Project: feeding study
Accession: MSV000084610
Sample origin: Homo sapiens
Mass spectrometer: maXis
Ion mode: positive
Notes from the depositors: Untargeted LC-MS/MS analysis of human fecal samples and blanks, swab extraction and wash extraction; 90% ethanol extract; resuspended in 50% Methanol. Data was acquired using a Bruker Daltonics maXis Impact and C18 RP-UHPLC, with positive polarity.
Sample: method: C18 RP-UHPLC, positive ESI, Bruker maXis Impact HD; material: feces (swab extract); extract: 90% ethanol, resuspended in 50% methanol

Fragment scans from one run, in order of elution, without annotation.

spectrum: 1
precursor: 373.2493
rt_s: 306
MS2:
> 93.0642 [8]
> 95.0797 [8]
> 105.0633 [13]
> 107.0789 [15]
> 109.0943 [7]
> 119.0779 [16]
> 121.0933 [9]
> 131.0771 [11]
> 133.0924 [18]
> 135.1078 [11]
> 143.0764 [6]
> 145.0918 [27]
> 147.1071 [19]
> 157.0907 [13]
> 159.1068 [28]
> 161.1217 [14]
> 171.1053 [14]
> 173.1211 [13]
> 183.1058 [6]
> 185.1202 [16]
> 187.1363 [9]
> 199.1352 [15]
> 201.1507 [9]
> 211.1342 [9]
> 213.1499 [35]
> 215.1649 [7]
> 227.1650 [11]
> 241.1793 [9]
> 245.1375 [8]
> 247.1541 [12]
> 259.1522 [7]
> 261.1675 [10]
> 313.1965 [7]
> 337.2303 [8]
> 355.2399 [100]
> 356.2433 [21]

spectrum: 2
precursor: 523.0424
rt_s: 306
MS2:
> 73.0254 [35]
> 80.0509 [21]
> 87.0400 [19]
> 89.0558 [100]
> 90.0591 [5]
> 102.0628 [38]
> 111.0677 [5]
> 113.0545 [2]
> 115.0694 [3]
> 117.0854 [4]
> 124.0748 [30]
> 131.0636 [5]
> 133.0794 [97]
> 134.0827 [7]
> 144.0701 [4]
> 146.0866 [12]
> 155.0913 [5]
> 159.0944 [3]
> 166.0812 [2]
> 168.0987 [2]
> 174.0634 [2]
> 175.0874 [3]
> 177.1032 [33]
> 178.1068 [3]
> 221.1273 [4]
> 393.1883 [2]
> 437.2142 [2]
> 481.2375 [2]

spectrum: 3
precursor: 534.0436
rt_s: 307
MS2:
> 73.0254 [31]
> 80.0511 [19]
> 87.0402 [16]
> 89.0557 [86]
> 90.0591 [4]
> 102.0628 [40]
> 111.0679 [4]
> 113.0542 [3]
> 115.0696 [3]
> 117.0853 [4]
> 124.0747 [34]
> 131.0641 [5]
> 133.0794 [100]
> 134.0828 [6]
> 144.0698 [4]
> 146.0869 [13]
> 155.0914 [7]
> 159.0932 [3]
> 166.0814 [3]
> 168.0988 [3]
> 175.0874 [3]
> 177.1035 [37]
> 178.1068 [3]
> 221.1275 [6]
> 437.2135 [2]
> 525.2601 [2]

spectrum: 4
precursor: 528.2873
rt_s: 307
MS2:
> 73.0256 [24]
> 80.0507 [17]
> 87.0402 [16]
> 89.0557 [89]
> 90.0597 [3]
> 102.0630 [35]
> 111.0675 [4]
> 117.0851 [4]
> 124.0747 [31]
> 131.0637 [5]
> 133.0793 [100]
> 134.0819 [6]
> 144.0699 [15]
> 146.0867 [14]
> 155.0920 [6]
> 161.0569 [3]
> 166.0812 [6]
> 168.0985 [4]
> 174.0635 [3]
> 175.0869 [4]
> 177.1034 [43]
> 178.1068 [3]
> 190.1109 [3]
> 199.0844 [3]
> 221.1283 [11]
> 243.1078 [3]
> 305.1421 [4]
> 349.1647 [8]
> 393.1916 [8]
> 437.2145 [8]
> 481.2399 [9]
> 525.2615 [11]
> 526.2678 [3]

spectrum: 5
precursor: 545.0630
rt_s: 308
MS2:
> 73.0266 [31]
> 80.0523 [19]
> 87.0416 [18]
> 89.0572 [88]
> 90.0606 [4]
> 102.0645 [39]
> 111.0695 [4]
> 113.0563 [3]
> 115.0717 [3]
> 117.0872 [4]
> 124.0767 [34]
> 131.0659 [6]
> 133.0817 [100]
> 134.0849 [7]
> 144.0720 [5]
> 146.0891 [12]
> 155.0942 [7]
> 159.0962 [3]
> 166.0850 [3]
> 168.1016 [3]
> 175.0910 [3]
> 177.1063 [36]
> 178.1096 [4]
> 221.1311 [5]
> 437.2200 [2]
> 481.2455 [2]
> 525.2706 [2]

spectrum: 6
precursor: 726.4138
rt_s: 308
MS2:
> 73.0263 [8]
> 80.0524 [8]
> 87.0416 [12]
> 89.0572 [54]
> 90.0608 [3]
> 102.0646 [25]
> 111.0695 [3]
> 113.0562 [3]
> 115.0712 [2]
> 117.0874 [6]
> 124.0766 [27]
> 131.0663 [6]
> 133.0816 [100]
> 134.0850 [6]
> 144.0724 [10]
> 146.0891 [14]
> 155.0941 [14]
> 159.0962 [2]
> 166.0847 [8]
> 168.1014 [4]
> 175.0905 [6]
> 177.1063 [44]
> 178.1096 [4]
> 188.0966 [5]
> 199.1187 [4]
> 210.1090 [3]
> 221.1310 [10]
> 232.1214 [2]
> 265.1559 [3]

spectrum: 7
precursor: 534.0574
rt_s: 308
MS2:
> 73.0267 [30]
> 80.0523 [20]
> 87.0416 [16]
> 89.0573 [85]
> 90.0605 [5]
> 102.0645 [41]
> 111.0695 [5]
> 113.0562 [2]
> 115.0712 [3]
> 117.0873 [3]
> 124.0767 [32]
> 131.0660 [6]
> 133.0817 [100]
> 134.0847 [7]
> 144.0723 [6]
> 146.0889 [12]
> 155.0939 [8]
> 159.0960 [2]
> 166.0843 [3]
> 168.1018 [4]
> 175.0909 [4]
> 177.1066 [32]
> 178.1097 [2]
> 188.0977 [2]
> 221.1307 [5]
> 437.2214 [2]
> 481.2491 [2]
> 525.2714 [2]

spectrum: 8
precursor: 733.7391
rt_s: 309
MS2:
> 73.0266 [6]
> 80.0523 [7]
> 87.0416 [11]
> 89.0572 [59]
> 102.0645 [20]
> 113.0558 [3]
> 117.0877 [5]
> 124.0768 [22]
> 131.0658 [6]
> 133.0816 [100]
> 134.0850 [7]
> 144.0723 [27]
> 146.0892 [15]
> 155.0937 [8]
> 166.0849 [18]
> 168.1016 [6]
> 175.0906 [6]
> 177.1064 [56]
> 178.1101 [6]
> 188.0972 [11]
> 190.1133 [4]
> 199.1181 [3]
> 210.1093 [6]
> 221.1315 [15]
> 232.1212 [5]
> 265.1562 [5]
> 349.1723 [4]
> 393.1970 [4]
> 437.2219 [5]
> 481.2460 [4]
> 569.2957 [3]
> 613.3200 [4]
> 657.3452 [3]
> 701.3699 [4]
> 731.3845 [4]
> 731.7167 [5]

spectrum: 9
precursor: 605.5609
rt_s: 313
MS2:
> 73.0233 [17]
> 80.0486 [13]
> 87.0375 [15]
> 89.0530 [75]
> 90.0560 [3]
> 102.0595 [35]
> 111.0640 [3]
> 113.0507 [3]
> 115.0657 [3]
> 117.0816 [4]
> 124.0709 [35]
> 131.0596 [7]
> 133.0753 [100]
> 134.0787 [6]
> 144.0651 [16]
> 146.0822 [17]
> 155.0865 [7]
> 159.0888 [3]
> 166.0762 [9]
> 168.0935 [6]
> 175.0822 [4]
> 177.0981 [44]
> 178.1012 [4]
> 180.0876 [7]
> 188.0882 [4]
> 190.1044 [3]
> 221.1205 [10]
> 287.1196 [3]
> 303.1455 [3]
> 305.1304 [3]
> 349.1548 [4]
> 393.1779 [6]
> 437.2007 [5]
> 481.2230 [6]
> 525.2471 [5]
> 569.2693 [5]

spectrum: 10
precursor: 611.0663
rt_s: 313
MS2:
> 73.0232 [18]
> 80.0485 [15]
> 87.0374 [15]
> 89.0530 [67]
> 90.0562 [4]
> 102.0596 [36]
> 111.0641 [4]
> 113.0506 [3]
> 115.0664 [3]
> 117.0817 [5]
> 124.0707 [35]
> 131.0599 [6]
> 133.0753 [100]
> 134.0786 [7]
> 144.0652 [4]
> 146.0820 [15]
> 155.0865 [10]
> 159.0887 [3]
> 166.0764 [3]
> 168.0935 [4]
> 175.0821 [4]
> 177.0979 [37]
> 178.1015 [4]
> 221.1203 [7]

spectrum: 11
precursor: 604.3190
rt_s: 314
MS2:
> 73.0231 [17]
> 80.0486 [14]
> 87.0372 [12]
> 89.0529 [72]
> 90.0560 [4]
> 102.0596 [35]
> 111.0642 [3]
> 113.0514 [3]
> 115.0661 [2]
> 117.0812 [5]
> 124.0706 [38]
> 131.0593 [6]
> 133.0753 [100]
> 134.0787 [7]
> 144.0651 [16]
> 146.0820 [18]
> 155.0865 [7]
> 166.0763 [9]
> 168.0932 [6]
> 175.0819 [4]
> 177.0979 [46]
> 178.1010 [4]
> 180.0876 [16]
> 188.0882 [4]
> 190.1046 [3]
> 221.1205 [10]
> 287.1187 [5]
> 303.1470 [6]
> 305.1284 [6]
> 349.1550 [5]
> 393.1771 [6]
> 437.2005 [6]
> 480.1723 [3]
> 481.2232 [6]
> 525.2468 [6]
> 569.2675 [4]

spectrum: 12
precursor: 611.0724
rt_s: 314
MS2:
> 73.0232 [20]
> 80.0486 [17]
> 87.0376 [15]
> 89.0530 [76]
> 90.0564 [4]
> 102.0598 [38]
> 111.0644 [5]
> 113.0510 [3]
> 115.0663 [3]
> 117.0818 [5]
> 124.0708 [35]
> 131.0598 [6]
> 133.0754 [100]
> 134.0786 [6]
> 144.0651 [3]
> 146.0821 [16]
> 155.0867 [9]
> 159.0896 [3]
> 166.0747 [5]
> 168.0934 [3]
> 175.0822 [4]
> 177.0980 [36]
> 178.1009 [3]
> 180.0875 [5]
> 221.1205 [6]
> 303.1458 [2]

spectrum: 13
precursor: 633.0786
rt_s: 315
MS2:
> 73.0232 [16]
> 80.0486 [13]
> 87.0376 [14]
> 89.0531 [63]
> 90.0565 [3]
> 102.0597 [34]
> 111.0641 [3]
> 113.0506 [3]
> 115.0664 [3]
> 117.0819 [5]
> 124.0710 [36]
> 131.0598 [6]
> 133.0754 [100]
> 134.0787 [7]
> 144.0655 [4]
> 146.0822 [17]
> 155.0868 [11]
> 159.0889 [3]
> 166.0768 [3]
> 168.0937 [5]
> 175.0828 [4]
> 177.0981 [39]
> 178.1014 [3]
> 199.1089 [2]
> 221.1208 [7]

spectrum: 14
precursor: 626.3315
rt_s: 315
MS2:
> 73.0230 [14]
> 80.0487 [14]
> 87.0375 [14]
> 89.0531 [70]
> 90.0567 [4]
> 102.0599 [33]
> 111.0643 [4]
> 113.0506 [3]
> 117.0819 [5]
> 124.0711 [34]
> 131.0601 [6]
> 133.0754 [100]
> 134.0789 [7]
> 144.0656 [15]
> 146.0823 [18]
> 155.0869 [8]
> 166.0768 [10]
> 168.0941 [6]
> 175.0825 [4]
> 177.0982 [46]
> 178.1019 [5]
> 188.0879 [3]
> 190.1054 [4]
> 221.1207 [9]
> 287.1227 [3]
> 299.1158 [3]
> 301.1313 [3]
> 305.1328 [3]
> 349.1553 [4]
> 393.1786 [6]
> 437.2014 [5]
> 468.1766 [7]
> 481.2250 [5]
> 525.2467 [5]
> 569.2699 [5]
> 613.2942 [5]

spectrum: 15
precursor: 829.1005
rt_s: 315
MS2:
> 73.0229 [6]
> 73.0594 [2]
> 80.0484 [9]
> 87.0378 [13]
> 89.0529 [51]
> 90.0565 [2]
> 102.0596 [22]
> 111.0642 [2]
> 113.0517 [4]
> 115.0662 [2]
> 117.0818 [7]
> 124.0709 [28]
> 131.0596 [8]
> 133.0755 [100]
> 134.0787 [7]
> 144.0656 [7]
> 146.0822 [18]
> 155.0867 [14]
> 159.0888 [3]
> 166.0769 [7]
> 168.0933 [6]
> 175.0820 [7]
> 177.0981 [50]
> 178.1011 [5]
> 188.0886 [4]
> 190.1048 [3]
> 199.1093 [5]
> 210.0987 [3]
> 219.1049 [3]
> 221.1212 [10]
> 232.1097 [2]
> 265.1429 [3]
> 309.1649 [2]

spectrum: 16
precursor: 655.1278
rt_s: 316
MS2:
> 73.0272 [14]
> 80.0530 [12]
> 87.0423 [13]
> 89.0579 [58]
> 90.0612 [3]
> 102.0652 [33]
> 111.0703 [3]
> 113.0570 [4]
> 115.0726 [3]
> 117.0882 [5]
> 124.0777 [36]
> 131.0669 [6]
> 133.0826 [100]
> 134.0859 [6]
> 144.0732 [4]
> 146.0901 [17]
> 155.0952 [13]
> 159.0978 [3]
> 166.0860 [3]
> 168.1025 [5]
> 175.0919 [5]
> 177.1078 [41]
> 178.1111 [4]
> 199.1202 [3]
> 221.1327 [7]

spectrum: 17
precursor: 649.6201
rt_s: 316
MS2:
> 73.0272 [15]
> 80.0529 [14]
> 87.0423 [14]
> 89.0579 [69]
> 90.0614 [3]
> 102.0653 [33]
> 111.0704 [3]
> 113.0569 [3]
> 115.0727 [3]
> 117.0882 [5]
> 124.0777 [35]
> 131.0669 [6]
> 133.0827 [100]
> 134.0857 [6]
> 144.0735 [12]
> 146.0901 [17]
> 155.0953 [8]
> 159.0972 [3]
> 166.0858 [7]
> 168.1030 [6]
> 175.0921 [4]
> 177.1077 [43]
> 178.1111 [3]
> 188.0984 [4]
> 190.1158 [3]
> 221.1330 [9]
> 349.1748 [3]
> 393.1996 [4]
> 437.2241 [5]
> 481.2489 [4]
> 525.2752 [3]
> 569.2996 [3]
> 613.3245 [4]

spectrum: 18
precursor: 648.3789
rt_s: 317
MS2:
> 73.0274 [15]
> 80.0529 [14]
> 87.0421 [14]
> 89.0577 [71]
> 90.0613 [3]
> 102.0652 [33]
> 111.0701 [3]
> 113.0571 [4]
> 115.0725 [3]
> 117.0878 [5]
> 124.0775 [33]
> 131.0672 [7]
> 133.0826 [100]
> 134.0862 [6]
> 144.0732 [13]
> 146.0901 [19]
> 155.0948 [8]
> 159.0985 [2]
> 166.0858 [8]
> 168.1022 [8]
> 175.0917 [4]
> 177.1075 [48]
> 178.1112 [4]
> 188.0979 [4]
> 190.1151 [4]
> 199.1203 [2]
> 221.1327 [10]
> 265.1561 [2]
> 305.1505 [2]
> 349.1748 [4]
> 393.1989 [5]
> 437.2236 [5]
> 481.2503 [4]
> 525.2722 [3]
> 569.3015 [4]
> 613.3242 [3]

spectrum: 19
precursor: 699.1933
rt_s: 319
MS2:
> 73.0311 [14]
> 80.0573 [12]
> 87.0470 [14]
> 89.0627 [59]
> 90.0661 [3]
> 102.0708 [33]
> 111.0761 [3]
> 113.0630 [4]
> 115.0787 [3]
> 117.0945 [6]
> 124.0843 [35]
> 131.0740 [7]
> 133.0897 [100]
> 134.0931 [7]
> 144.0811 [2]
> 146.0980 [19]
> 155.1034 [13]
> 159.1063 [3]
> 168.1116 [6]
> 175.1011 [5]
> 177.1171 [42]
> 178.1207 [3]
> 199.1306 [3]
> 221.1445 [7]

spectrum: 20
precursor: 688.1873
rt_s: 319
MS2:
> 73.0310 [13]
> 80.0573 [13]
> 87.0470 [15]
> 89.0625 [61]
> 90.0659 [3]
> 102.0707 [36]
> 111.0761 [4]
> 113.0631 [4]
> 115.0784 [3]
> 117.0945 [6]
> 124.0841 [37]
> 131.0740 [7]
> 133.0898 [100]
> 134.0934 [7]
> 146.0979 [17]
> 155.1034 [13]
> 159.1061 [3]
> 168.1117 [5]
> 175.1012 [5]
> 177.1171 [39]
> 178.1205 [3]
> 199.1310 [3]
> 221.1445 [7]

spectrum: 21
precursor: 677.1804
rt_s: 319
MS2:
> 73.0311 [14]
> 80.0572 [15]
> 87.0470 [14]
> 89.0625 [64]
> 90.0660 [3]
> 102.0708 [36]
> 111.0760 [3]
> 113.0638 [3]
> 115.0783 [3]
> 117.0943 [7]
> 124.0842 [38]
> 131.0737 [6]
> 133.0897 [100]
> 134.0932 [6]
> 146.0980 [17]
> 155.1033 [12]
> 159.1060 [3]
> 168.1117 [5]
> 175.1016 [5]
> 177.1171 [39]
> 178.1204 [3]
> 199.1295 [3]
> 221.1447 [7]

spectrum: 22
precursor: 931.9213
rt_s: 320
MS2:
> 73.0310 [5]
> 80.0572 [5]
> 87.0469 [13]
> 89.0627 [46]
> 90.0658 [2]
> 102.0707 [19]
> 113.0630 [5]
> 115.0786 [3]
> 117.0945 [8]
> 124.0842 [26]
> 131.0740 [9]
> 133.0898 [100]
> 134.0932 [7]
> 144.0808 [2]
> 146.0980 [19]
> 155.1033 [15]
> 159.1060 [4]
> 161.1216 [3]
> 166.0948 [2]
> 168.1116 [8]
> 175.1011 [9]
> 177.1172 [53]
> 178.1207 [4]
> 190.1252 [4]
> 199.1310 [7]
> 219.1285 [3]
> 221.1445 [13]
> 243.1582 [2]
> 265.1720 [4]
> 309.1996 [3]

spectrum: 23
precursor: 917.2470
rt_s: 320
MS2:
> 73.0312 [3]
> 80.0575 [7]
> 87.0469 [13]
> 89.0626 [47]
> 102.0707 [19]
> 113.0630 [4]
> 115.0789 [3]
> 117.0946 [7]
> 124.0843 [28]
> 131.0739 [8]
> 133.0896 [100]
> 134.0934 [6]
> 144.0805 [3]
> 146.0980 [18]
> 155.1036 [15]
> 159.1064 [3]
> 161.1216 [3]
> 166.0953 [3]
> 168.1120 [7]
> 175.1015 [8]
> 177.1172 [51]
> 178.1200 [5]
> 190.1257 [4]
> 199.1308 [7]
> 219.1300 [3]
> 221.1441 [12]
> 265.1725 [3]
> 309.2001 [2]

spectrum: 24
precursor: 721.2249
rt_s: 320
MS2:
> 73.0328 [13]
> 80.0593 [13]
> 87.0492 [15]
> 89.0648 [60]
> 90.0683 [3]
> 102.0732 [34]
> 111.0789 [3]
> 113.0658 [4]
> 115.0814 [3]
> 117.0973 [7]
> 124.0872 [37]
> 131.0772 [7]
> 133.0929 [100]
> 134.0964 [7]
> 146.1015 [19]
> 155.1072 [14]
> 159.1100 [3]
> 168.1156 [6]
> 175.1056 [5]
> 177.1214 [41]
> 178.1249 [4]
> 199.1357 [4]
> 221.1499 [7]

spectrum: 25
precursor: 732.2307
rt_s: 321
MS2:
> 73.0329 [11]
> 80.0593 [11]
> 87.0491 [13]
> 89.0648 [54]
> 90.0683 [3]
> 102.0732 [30]
> 111.0788 [3]
> 113.0659 [4]
> 115.0817 [3]
> 117.0973 [6]
> 124.0873 [36]
> 131.0771 [7]
> 133.0930 [100]
> 134.0964 [7]
> 146.1014 [20]
> 155.1072 [15]
> 159.1099 [3]
> 168.1158 [6]
> 175.1057 [6]
> 177.1215 [43]
> 178.1249 [4]
> 199.1356 [4]
> 221.1499 [8]
> 265.1785 [2]

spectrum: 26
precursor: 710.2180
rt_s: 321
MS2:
> 73.0328 [13]
> 80.0592 [13]
> 87.0490 [15]
> 89.0648 [61]
> 90.0682 [4]
> 102.0732 [36]
> 111.0787 [4]
> 113.0658 [4]
> 115.0819 [3]
> 117.0971 [6]
> 124.0872 [37]
> 131.0771 [7]
> 133.0930 [100]
> 134.0964 [6]
> 146.1016 [19]
> 155.1071 [14]
> 159.1101 [3]
> 168.1154 [6]
> 175.1056 [5]
> 177.1215 [41]
> 178.1243 [4]
> 199.1359 [4]
> 221.1499 [8]

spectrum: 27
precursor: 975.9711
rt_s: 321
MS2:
> 73.0329 [4]
> 80.0590 [5]
> 87.0491 [14]
> 89.0647 [47]
> 90.0683 [2]
> 102.0731 [18]
> 113.0659 [5]
> 115.0815 [3]
> 117.0975 [8]
> 124.0873 [24]
> 131.0773 [9]
> 133.0930 [100]
> 134.0963 [6]
> 146.1016 [18]
> 155.1071 [14]
> 157.0944 [2]
> 159.1099 [4]
> 161.1258 [3]
> 166.0989 [2]
> 168.1156 [9]
> 175.1057 [10]
> 177.1215 [50]
> 178.1250 [4]
> 190.1297 [4]
> 199.1359 [7]
> 219.1341 [4]
> 221.1502 [14]
> 243.1646 [3]
> 265.1787 [5]
> 309.2072 [3]

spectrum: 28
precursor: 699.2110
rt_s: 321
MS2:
> 73.0329 [13]
> 80.0590 [14]
> 87.0489 [13]
> 89.0649 [58]
> 90.0679 [4]
> 102.0731 [34]
> 111.0784 [2]
> 113.0657 [4]
> 115.0809 [3]
> 117.0972 [6]
> 124.0872 [41]
> 131.0774 [7]
> 133.0930 [100]
> 134.0963 [6]
> 146.1015 [19]
> 155.1072 [13]
> 159.1093 [3]
> 168.1150 [5]
> 175.1059 [4]
> 177.1210 [36]
> 178.1253 [3]
> 199.1365 [3]
> 221.1491 [6]

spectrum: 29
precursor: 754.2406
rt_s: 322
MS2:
> 73.0323 [12]
> 80.0585 [11]
> 87.0485 [14]
> 89.0641 [57]
> 90.0675 [3]
> 102.0724 [32]
> 111.0780 [3]
> 113.0650 [4]
> 115.0807 [3]
> 117.0964 [7]
> 124.0863 [36]
> 131.0762 [7]
> 133.0919 [100]
> 134.0954 [7]
> 146.1003 [20]
> 155.1060 [14]
> 159.1088 [3]
> 168.1143 [6]
> 175.1043 [6]
> 177.1201 [42]
> 178.1238 [4]
> 199.1343 [4]
> 221.1484 [8]
> 265.1763 [2]

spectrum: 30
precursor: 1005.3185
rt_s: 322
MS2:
> 73.0323 [4]
> 80.0586 [5]
> 87.0485 [13]
> 89.0641 [46]
> 90.0674 [2]
> 102.0723 [17]
> 113.0648 [5]
> 115.0805 [3]
> 117.0964 [8]
> 124.0864 [24]
> 131.0760 [10]
> 133.0919 [100]
> 134.0955 [7]
> 146.1004 [18]
> 155.1061 [14]
> 157.0934 [2]
> 159.1088 [4]
> 161.1246 [4]
> 168.1145 [9]
> 175.1044 [10]
> 177.1201 [53]
> 178.1234 [4]
> 190.1283 [4]
> 199.1344 [7]
> 219.1328 [4]
> 221.1482 [15]
> 243.1624 [3]
> 265.1765 [5]
> 309.2042 [3]
> 353.2337 [2]

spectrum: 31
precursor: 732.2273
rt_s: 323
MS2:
> 73.0325 [12]
> 80.0586 [13]
> 87.0483 [16]
> 89.0641 [58]
> 90.0677 [3]
> 102.0723 [34]
> 111.0778 [4]
> 113.0652 [4]
> 115.0805 [3]
> 117.0964 [7]
> 124.0862 [39]
> 131.0761 [6]
> 133.0919 [100]
> 134.0963 [6]
> 146.1002 [22]
> 155.1061 [15]
> 159.1083 [3]
> 168.1151 [6]
> 175.1044 [6]
> 177.1200 [39]
> 178.1231 [5]
> 199.1339 [3]
> 221.1475 [7]
> 265.1763 [2]

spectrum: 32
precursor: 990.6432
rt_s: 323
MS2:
> 73.0325 [3]
> 80.0588 [5]
> 87.0484 [12]
> 89.0640 [48]
> 90.0677 [2]
> 102.0723 [18]
> 113.0648 [5]
> 115.0810 [3]
> 117.0961 [7]
> 124.0862 [26]
> 131.0762 [9]
> 133.0918 [100]
> 134.0954 [6]
> 146.1002 [17]
> 155.1059 [15]
> 157.0930 [3]
> 159.1084 [3]
> 161.1244 [4]
> 168.1140 [10]
> 175.1041 [10]
> 177.1199 [50]
> 178.1227 [4]
> 190.1282 [3]
> 199.1342 [7]
> 219.1324 [4]
> 221.1484 [15]
> 243.1618 [2]
> 265.1751 [4]
> 309.2043 [3]
> 353.2323 [2]

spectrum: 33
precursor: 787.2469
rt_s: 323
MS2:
> 73.0311 [10]
> 80.0572 [10]
> 87.0468 [14]
> 89.0624 [54]
> 90.0661 [3]
> 102.0705 [29]
> 111.0759 [3]
> 113.0627 [5]
> 115.0787 [3]
> 117.0942 [7]
> 124.0840 [35]
> 131.0737 [8]
> 133.0895 [100]
> 134.0930 [7]
> 146.0976 [21]
> 155.1030 [15]
> 159.1058 [4]
> 168.1113 [7]
> 175.1009 [6]
> 177.1167 [44]
> 178.1203 [4]
> 190.1251 [3]
> 199.1305 [5]
> 219.1283 [2]
> 221.1440 [10]
> 265.1716 [3]

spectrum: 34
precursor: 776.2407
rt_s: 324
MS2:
> 73.0309 [10]
> 80.0571 [11]
> 87.0468 [14]
> 89.0624 [57]
> 90.0659 [3]
> 102.0704 [31]
> 111.0759 [3]
> 113.0628 [4]
> 115.0785 [3]
> 117.0942 [7]
> 124.0840 [36]
> 131.0737 [8]
> 133.0894 [100]
> 134.0928 [6]
> 146.0976 [21]
> 155.1031 [15]
> 159.1056 [3]
> 168.1113 [7]
> 175.1013 [6]
> 177.1167 [42]
> 178.1201 [4]
> 190.1248 [2]
> 199.1306 [4]
> 219.1284 [2]
> 221.1443 [8]
> 265.1715 [2]

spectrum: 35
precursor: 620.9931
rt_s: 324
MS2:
> 73.0309 [21]
> 80.0571 [19]
> 87.0469 [16]
> 89.0624 [72]
> 90.0657 [3]
> 102.0705 [43]
> 111.0760 [5]
> 113.0627 [3]
> 115.0786 [4]
> 117.0942 [5]
> 124.0840 [40]
> 131.0739 [6]
> 133.0894 [100]
> 134.0929 [6]
> 146.0975 [16]
> 155.1030 [10]
> 159.1056 [3]
> 168.1115 [4]
> 175.1007 [4]
> 177.1169 [35]
> 178.1204 [3]
> 221.1440 [5]

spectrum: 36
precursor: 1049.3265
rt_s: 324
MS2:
> 73.0310 [4]
> 80.0570 [4]
> 87.0468 [13]
> 89.0624 [46]
> 90.0658 [2]
> 102.0704 [14]
> 113.0630 [6]
> 115.0782 [3]
> 117.0942 [9]
> 124.0839 [22]
> 131.0737 [10]
> 133.0894 [100]
> 134.0930 [7]
> 146.0976 [17]
> 155.1032 [13]
> 157.0899 [2]
> 159.1057 [4]
> 161.1216 [4]
> 168.1112 [9]
> 175.1010 [10]
> 177.1167 [53]
> 178.1204 [4]
> 190.1245 [4]
> 199.1305 [7]
> 212.1384 [2]
> 219.1283 [5]
> 221.1442 [15]
> 243.1576 [3]
> 265.1709 [6]
> 309.1992 [4]
> 353.2262 [2]

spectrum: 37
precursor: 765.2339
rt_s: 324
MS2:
> 73.0307 [11]
> 73.0677 [2]
> 80.0574 [11]
> 87.0467 [15]
> 89.0625 [58]
> 90.0657 [4]
> 102.0704 [36]
> 111.0757 [3]
> 113.0627 [5]
> 115.0783 [3]
> 117.0940 [7]
> 124.0839 [38]
> 131.0734 [8]
> 133.0894 [100]
> 134.0931 [6]
> 146.0977 [21]
> 155.1030 [15]
> 159.1061 [3]
> 168.1111 [7]
> 175.1012 [6]
> 177.1166 [43]
> 178.1203 [4]
> 190.1250 [3]
> 199.1308 [4]
> 221.1438 [8]
> 265.1706 [2]

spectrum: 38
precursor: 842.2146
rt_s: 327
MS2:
> 73.0251 [9]
> 80.0507 [9]
> 87.0397 [15]
> 89.0553 [54]
> 90.0588 [3]
> 102.0624 [29]
> 111.0672 [3]
> 113.0538 [5]
> 115.0695 [3]
> 117.0850 [8]
> 124.0740 [36]
> 131.0635 [8]
> 133.0788 [100]
> 134.0821 [6]
> 146.0860 [21]
> 155.0908 [15]
> 159.0933 [3]
> 161.1087 [2]
> 168.0977 [8]
> 175.0869 [7]
> 177.1027 [46]
> 178.1057 [4]
> 190.1098 [3]
> 199.1145 [5]
> 219.1108 [2]
> 221.1266 [10]
> 265.1501 [3]

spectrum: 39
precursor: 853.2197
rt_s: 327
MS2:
> 73.0252 [8]
> 80.0508 [9]
> 87.0399 [14]
> 89.0554 [50]
> 90.0588 [2]
> 102.0623 [28]
> 111.0670 [2]
> 113.0539 [5]
> 115.0694 [3]
> 117.0849 [8]
> 124.0741 [33]
> 131.0632 [8]
> 133.0788 [100]
> 134.0822 [7]
> 146.0859 [22]
> 155.0907 [15]
> 159.0930 [4]
> 161.1088 [2]
> 168.0980 [9]
> 175.0870 [7]
> 177.1027 [46]
> 178.1060 [4]
> 190.1098 [3]
> 199.1146 [6]
> 219.1106 [3]
> 221.1266 [11]
> 265.1503 [3]

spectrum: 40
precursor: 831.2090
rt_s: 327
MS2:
> 73.0252 [8]
> 80.0508 [10]
> 87.0399 [15]
> 89.0553 [53]
> 90.0585 [2]
> 102.0623 [31]
> 111.0668 [3]
> 113.0537 [4]
> 115.0692 [3]
> 117.0848 [8]
> 124.0741 [37]
> 131.0633 [8]
> 133.0789 [100]
> 134.0823 [6]
> 146.0860 [23]
> 155.0909 [15]
> 159.0930 [4]
> 168.0979 [8]
> 175.0871 [7]
> 177.1026 [46]
> 178.1057 [4]
> 190.1097 [3]
> 199.1146 [5]
> 219.1114 [2]
> 221.1264 [9]
> 265.1499 [3]
